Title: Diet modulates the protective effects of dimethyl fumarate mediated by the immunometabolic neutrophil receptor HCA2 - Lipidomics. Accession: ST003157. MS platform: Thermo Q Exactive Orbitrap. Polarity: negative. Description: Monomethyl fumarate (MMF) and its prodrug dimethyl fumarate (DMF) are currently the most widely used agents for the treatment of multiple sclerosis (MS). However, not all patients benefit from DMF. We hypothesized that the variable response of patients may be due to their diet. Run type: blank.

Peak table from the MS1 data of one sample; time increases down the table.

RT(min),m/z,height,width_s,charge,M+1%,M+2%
20.02,826.857,1.9e4,42,-,-,-
20.04,752.715,4.8e4,11,1,61,-
20.06,796.742,7.9e4,10,1,56,-
20.06,700.481,3.4e4,26,-,-,-
20.06,1156.930,2.6e4,26,-,-,-
20.06,1098.865,2.2e4,29,1,74,63
20.06,706.710,1.9e4,11,-,-,-
20.06,742.687,1.9e4,8,-,-,-
20.08,750.736,5.7e4,10,1,44,-
20.08,1164.957,5.4e4,42,1,78,35
20.08,1136.926,5.1e4,15,1,86,39
20.08,1192.988,4.4e4,28,-,-,-
20.08,1126.897,4.3e4,21,1,76,61
20.08,786.714,3.4e4,10,1,51,41
20.08,813.733,2.6e4,10,-,-,-
20.08,1250.053,2.6e4,26,-,-,-
20.08,1194.995,2.3e4,45,-,-,-
20.08,579.573,2.1e4,134,-,-,-
20.08,1239.023,2.0e4,52,-,-,-
20.18,901.851,1.8e4,15,-,-,-
20.34,766.731,3.4e4,10,1,43,-
20.34,594.592,2.1e4,48,-,-,-
20.34,1217.778,1.7e4,45,-,-,-
20.37,1390.055,6.3e4,13,1,72,34
20.37,810.756,4.3e4,9,1,46,-
20.37,764.751,2.3e4,10,-,-,-
20.37,786.819,1.8e4,17,-,-,-
20.40,714.458,8.1e4,10,-,-,-
20.40,1193.992,5.4e4,25,-,-,-
20.40,1182.961,4.9e4,25,1,77,-
20.40,1154.929,4.7e4,40,1,77,-
20.40,648.366,4.7e4,6,-,-,-
20.40,1221.018,4.1e4,26,1,97,54
20.40,666.369,3.9e4,6,-,-,-
20.40,694.400,3.5e4,10,-,-,-
20.40,1210.994,3.5e4,25,-,-,-
20.40,1212.995,2.8e4,17,-,-,-
20.40,733.464,2.8e4,7,-,-,-
20.40,1249.050,2.8e4,36,-,-,-
20.40,743.492,2.6e4,20,-,-,-
20.40,1278.085,2.6e4,13,-,-,-
20.40,1240.026,2.5e4,26,-,-,-
20.40,1157.931,2.2e4,49,-,-,-
20.40,1267.056,2.0e4,28,-,-,-
20.40,798.552,2.0e4,38,-,-,-
20.40,728.510,1.9e4,9,-,-,-
20.40,1412.036,1.9e4,16,1,87,-
20.40,1251.056,1.9e4,37,-,-,-
20.42,778.732,3.2e4,8,1,51,-
20.44,961.788,3.6e4,8,-,-,-
20.44,949.817,1.8e4,100,-,-,-
20.44,1133.804,1.8e4,42,-,-,-
20.46,741.679,2.0e4,7,-,-,-
20.55,930.836,2.3e4,96,-,-,-
20.57,780.746,5.0e4,9,1,59,-
20.57,1184.962,2.8e4,37,-,-,-
20.57,1211.997,2.6e4,21,1,80,-
20.57,1306.112,1.8e4,6,-,-,-
20.60,824.774,5.9e4,8,-,-,-
20.60,778.766,3.0e4,6,-,-,-
20.60,772.886,2.1e4,97,-,-,-
20.60,833.864,1.7e4,128,-,-,-
20.62,1350.775,2.0e4,50,-,-,-
20.66,714.457,7.9e4,22,1,57,-
20.66,852.818,6.1e4,61,-,-,-
20.66,742.488,6.0e4,12,-,-,-
20.66,959.846,4.2e4,55,-,-,-
20.66,706.426,3.6e4,22,-,-,-
20.66,694.399,3.5e4,22,-,-,-
20.66,862.849,3.4e4,28,-,-,-
20.66,1044.754,2.7e4,72,-,-,-
20.66,1027.833,2.7e4,75,-,-,-
20.66,1268.774,2.7e4,74,-,-,-
20.66,892.810,2.7e4,66,-,-,-
20.66,1282.789,2.6e4,90,-,-,-
20.66,728.473,2.5e4,16,-,-,-
20.66,1109.028,2.5e4,33,-,-,-
20.66,765.876,2.4e4,61,-,-,-
20.66,696.397,2.2e4,19,-,-,-
20.66,922.796,2.2e4,93,-,-,-
20.66,1046.751,2.1e4,17,-,-,-
20.66,937.073,2.0e4,23,-,-,-
20.66,829.844,1.9e4,13,-,-,-
20.66,897.832,1.9e4,39,-,-,-
20.66,978.764,1.7e4,76,-,-,-
20.68,524.897,8.1e4,15,-,-,-
20.68,564.937,5.8e4,15,-,-,-
20.68,551.917,5.1e4,72,-,-,-
20.68,687.893,5.1e4,105,-,-,-
20.68,694.863,4.8e4,15,-,-,-
20.68,644.902,4.2e4,24,-,-,-
20.68,330.963,3.7e4,13,-,-,-
20.68,492.916,3.4e4,84,-,-,-
20.68,715.117,3.2e4,16,3,141,-
20.68,626.875,3.2e4,22,-,-,-
20.68,353.201,3.1e4,39,-,-,-
20.68,576.915,2.9e4,18,-,-,-
20.68,962.832,2.8e4,12,-,-,-
20.68,397.227,2.7e4,16,-,-,-
20.68,691.073,2.7e4,19,-,-,-
